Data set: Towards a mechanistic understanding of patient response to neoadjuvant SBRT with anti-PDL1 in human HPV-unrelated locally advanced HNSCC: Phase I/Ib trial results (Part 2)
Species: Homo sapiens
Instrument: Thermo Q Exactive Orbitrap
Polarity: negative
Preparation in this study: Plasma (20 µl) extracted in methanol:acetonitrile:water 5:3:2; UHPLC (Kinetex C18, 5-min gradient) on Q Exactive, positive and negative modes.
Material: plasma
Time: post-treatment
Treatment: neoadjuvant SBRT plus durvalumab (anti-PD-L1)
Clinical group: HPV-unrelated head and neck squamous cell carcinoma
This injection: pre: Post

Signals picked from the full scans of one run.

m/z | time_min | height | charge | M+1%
147.019 | 4.20 | 6.9e3 | - | -
126.038 | 4.20 | 6.9e3 | - | -
136.897 | 4.20 | 1.5e4 | - | -
126.066 | 4.20 | 6.8e3 | - | -
130.956 | 4.20 | 6.6e3 | - | -
189.041 | 4.21 | 5.7e3 | - | -
137.054 | 4.22 | 1.3e4 | - | -
123.008 | 4.22 | 9.4e3 | - | -
196.072 | 4.22 | 8.3e3 | - | -
218.963 | 4.22 | 8.1e3 | - | -
216.013 | 4.22 | 6.2e3 | - | -
83.012 | 4.22 | 6.2e3 | - | -
139.039 | 4.23 | 6.1e3 | - | -
117.020 | 4.24 | 7.9e3 | - | -
116.042 | 4.25 | 6.9e3 | - | -
173.117 | 4.25 | 6.6e3 | - | -
152.034 | 4.25 | 5.9e3 | - | -
188.905 | 4.26 | 6.8e3 | - | -
115.002 | 4.26 | 1.2e4 | - | -
120.895 | 4.28 | 8.1e3 | - | -
169.051 | 4.28 | 5.8e3 | - | -
184.985 | 4.29 | 5.0e3 | - | -
131.045 | 4.30 | 7.6e3 | - | -
115.002 | 4.30 | 1.0e4 | - | -
126.038 | 4.30 | 7.4e3 | - | -
180.859 | 4.30 | 7.2e3 | - | -
190.928 | 4.30 | 7.1e3 | - | -
200.836 | 4.30 | 7.0e3 | - | -
402.995 | 4.30 | 6.6e3 | - | -
177.859 | 4.30 | 6.3e3 | - | -
156.997 | 4.30 | 6.2e3 | - | -
213.149 | 4.30 | 5.2e3 | - | -
163.050 | 4.31 | 6.5e3 | - | -
115.002 | 4.33 | 1.1e4 | - | -
190.887 | 4.33 | 7.5e3 | - | -
133.013 | 4.33 | 7.3e3 | - | -
106.048 | 4.33 | 6.8e3 | - | -
130.086 | 4.33 | 6.7e3 | - | -
170.081 | 4.33 | 5.5e3 | - | -
83.049 | 4.33 | 5.0e3 | - | -
130.058 | 4.34 | 5.4e3 | - | -
142.995 | 4.34 | 5.2e3 | - | -
196.072 | 4.34 | 5.1e3 | - | -
131.035 | 4.34 | 2.1e4 | - | -
155.035 | 4.34 | 4.1e3 | - | -
434.724 | 4.35 | 6.2e3 | - | -
153.091 | 4.35 | 4.1e3 | - | -
172.141 | 4.36 | 4.0e3 | - | -
169.122 | 4.38 | 6.1e3 | - | -
100.924 | 4.38 | 4.7e3 | - | -
184.072 | 4.40 | 5.1e3 | - | -
131.045 | 4.40 | 1.2e4 | - | -
92.963 | 4.40 | 8.1e3 | - | -
161.099 | 4.40 | 6.9e3 | - | -
111.038 | 4.40 | 6.5e3 | - | -
222.884 | 4.40 | 6.0e3 | - | -
227.830 | 4.40 | 5.5e3 | - | -
86.006 | 4.40 | 5.2e3 | - | -
156.943 | 4.40 | 4.8e3 | - | -
118.941 | 4.40 | 4.6e3 | - | -
133.014 | 4.40 | 4.5e3 | - | -
131.035 | 4.43 | 2.0e4 | - | -
157.024 | 4.43 | 4.8e3 | - | -
103.029 | 4.43 | 4.7e3 | - | -
130.956 | 4.43 | 4.7e3 | - | -
128.009 | 4.44 | 5.8e3 | - | -
129.018 | 4.45 | 1.1e4 | - | -
166.025 | 4.45 | 6.3e3 | - | -
124.002 | 4.45 | 5.2e3 | - | -
129.988 | 4.45 | 4.7e3 | - | -
139.075 | 4.45 | 4.5e3 | - | -
75.027 | 4.45 | 4.0e3 | - | -
184.915 | 4.46 | 5.1e3 | - | -
253.217 | 4.46 | 3.5e3 | - | -
216.013 | 4.46 | 3.4e3 | - | -
117.020 | 4.47 | 6.5e3 | - | -
131.035 | 4.48 | 1.7e4 | - | -
106.003 | 4.48 | 8.7e3 | - | -
202.073 | 4.48 | 5.0e3 | - | -
153.055 | 4.48 | 4.9e3 | - | -
114.935 | 4.48 | 4.8e3 | - | -
377.005 | 4.48 | 4.6e3 | - | -
158.089 | 4.48 | 4.4e3 | - | -
200.949 | 4.48 | 4.3e3 | - | -
145.097 | 4.48 | 5.2e3 | - | -
145.014 | 4.51 | 9.0e3 | - | -
153.041 | 4.51 | 4.6e3 | - | -
129.017 | 4.52 | 1.1e4 | - | -
136.897 | 4.52 | 9.7e3 | - | -
131.045 | 4.52 | 9.1e3 | - | -
202.903 | 4.52 | 6.1e3 | - | -
212.849 | 4.52 | 5.9e3 | - | -
162.055 | 4.52 | 5.8e3 | - | -
173.056 | 4.52 | 5.1e3 | - | -
134.024 | 4.52 | 4.7e3 | - | -
227.830 | 4.53 | 7.4e3 | - | -
112.026 | 4.53 | 6.9e3 | - | -
79.016 | 4.53 | 6.4e3 | - | -
145.061 | 4.53 | 5.6e3 | - | -
121.014 | 4.53 | 5.3e3 | - | -
83.995 | 4.53 | 4.8e3 | - | -
145.024 | 4.53 | 4.4e3 | - | -
72.992 | 4.53 | 8.1e4 | - | -
209.067 | 4.53 | 6.1e3 | - | -
163.025 | 4.53 | 5.8e3 | - | -
164.082 | 4.53 | 5.5e3 | - | -
110.969 | 4.53 | 5.1e3 | - | -
154.013 | 4.53 | 5.1e3 | - | -
142.995 | 4.53 | 5.0e3 | - | -
159.939 | 4.54 | 6.9e3 | - | -
137.071 | 4.54 | 6.9e3 | - | -
253.217 | 4.54 | 5.3e3 | - | -
75.027 | 4.54 | 4.8e3 | - | -
106.048 | 4.54 | 4.6e3 | - | -
76.011 | 4.55 | 5.5e3 | - | -
186.077 | 4.55 | 5.2e3 | - | -
154.935 | 4.55 | 4.7e3 | - | -
163.050 | 4.55 | 4.3e3 | - | -
235.973 | 4.57 | 5.8e3 | - | -
172.105 | 4.57 | 4.8e3 | - | -
124.002 | 4.58 | 3.8e3 | - | -
190.887 | 4.58 | 4.9e3 | - | -
118.941 | 4.58 | 4.2e3 | - | -
107.037 | 4.58 | 3.9e3 | - | -
106.016 | 4.59 | 6.1e3 | - | -
162.019 | 4.59 | 5.5e3 | - | -
158.046 | 4.59 | 4.9e3 | - | -
131.045 | 4.60 | 7.4e3 | - | -
144.065 | 4.60 | 5.1e3 | - | -
154.086 | 4.60 | 4.7e3 | - | -
79.016 | 4.61 | 6.6e3 | - | -
86.006 | 4.62 | 4.6e3 | - | -
209.067 | 4.63 | 4.8e3 | - | -
124.058 | 4.63 | 4.6e3 | - | -
150.055 | 4.63 | 4.1e3 | - | -
139.075 | 4.63 | 3.9e3 | - | -
93.019 | 4.65 | 5.0e3 | - | -
184.072 | 4.65 | 4.0e3 | - | -
201.077 | 4.66 | 6.7e3 | - | -
149.054 | 4.66 | 6.3e3 | - | -
221.067 | 4.66 | 5.8e3 | - | -
239.077 | 4.66 | 5.3e3 | - | -
110.969 | 4.66 | 4.9e3 | - | -
280.989 | 4.66 | 4.4e3 | - | -
272.883 | 4.66 | 3.8e3 | - | -
131.035 | 4.67 | 1.7e4 | - | -
129.018 | 4.67 | 1.4e4 | - | -
131.045 | 4.67 | 1.1e4 | - | -
136.897 | 4.67 | 8.2e3 | - | -
169.122 | 4.67 | 5.4e3 | - | -
202.072 | 4.67 | 5.0e3 | - | -
171.076 | 4.67 | 4.8e3 | - | -
145.097 | 4.67 | 4.7e3 | - | -
110.071 | 4.67 | 4.4e3 | - | -
157.024 | 4.67 | 4.3e3 | - | -
81.008 | 4.67 | 4.2e3 | - | -
133.014 | 4.68 | 5.6e3 | - | -
202.903 | 4.68 | 4.9e3 | - | -
183.138 | 4.68 | 4.7e3 | - | -
126.864 | 4.68 | 3.8e3 | - | -
180.972 | 4.70 | 5.4e3 | - | -
402.995 | 4.70 | 5.4e3 | - | -
164.010 | 4.70 | 5.0e3 | - | -
139.075 | 4.70 | 4.7e3 | - | -
107.037 | 4.70 | 4.2e3 | - | -
156.029 | 4.70 | 3.9e3 | - | -
123.007 | 4.70 | 6.0e3 | - | -
145.024 | 4.70 | 5.9e3 | - | -
217.853 | 4.70 | 5.6e3 | - | -
377.005 | 4.70 | 5.6e3 | - | -
156.000 | 4.70 | 5.1e3 | - | -
154.927 | 4.70 | 5.1e3 | - | -
194.988 | 4.71 | 4.8e3 | - | -
161.099 | 4.71 | 4.7e3 | - | -
391.021 | 4.71 | 4.6e3 | - | -
130.094 | 4.71 | 4.0e3 | - | -
131.035 | 4.73 | 1.5e4 | - | -
133.998 | 4.73 | 5.2e3 | - | -
143.035 | 4.75 | 6.3e3 | - | -
144.065 | 4.75 | 4.3e3 | - | -
269.212 | 4.75 | 3.7e3 | - | -
110.071 | 4.76 | 5.8e3 | - | -
138.055 | 4.76 | 5.4e3 | - | -
144.073 | 4.76 | 3.9e3 | - | -
153.055 | 4.77 | 5.6e3 | - | -
156.954 | 4.77 | 5.2e3 | - | -
172.105 | 4.77 | 4.9e3 | - | -
123.008 | 4.79 | 5.1e3 | - | -
141.984 | 4.79 | 4.1e3 | - | -
293.943 | 4.79 | 4.0e3 | - | -
129.988 | 4.80 | 4.5e3 | - | -
248.978 | 4.80 | 6.6e3 | - | -
201.904 | 4.80 | 5.2e3 | - | -
168.988 | 4.80 | 5.0e3 | - | -
109.022 | 4.80 | 4.8e3 | - | -
156.056 | 4.80 | 4.8e3 | - | -
131.000 | 4.80 | 4.7e3 | - | -
124.003 | 4.80 | 4.7e3 | - | -
152.082 | 4.80 | 3.6e3 | - | -
131.035 | 4.81 | 1.9e4 | - | -
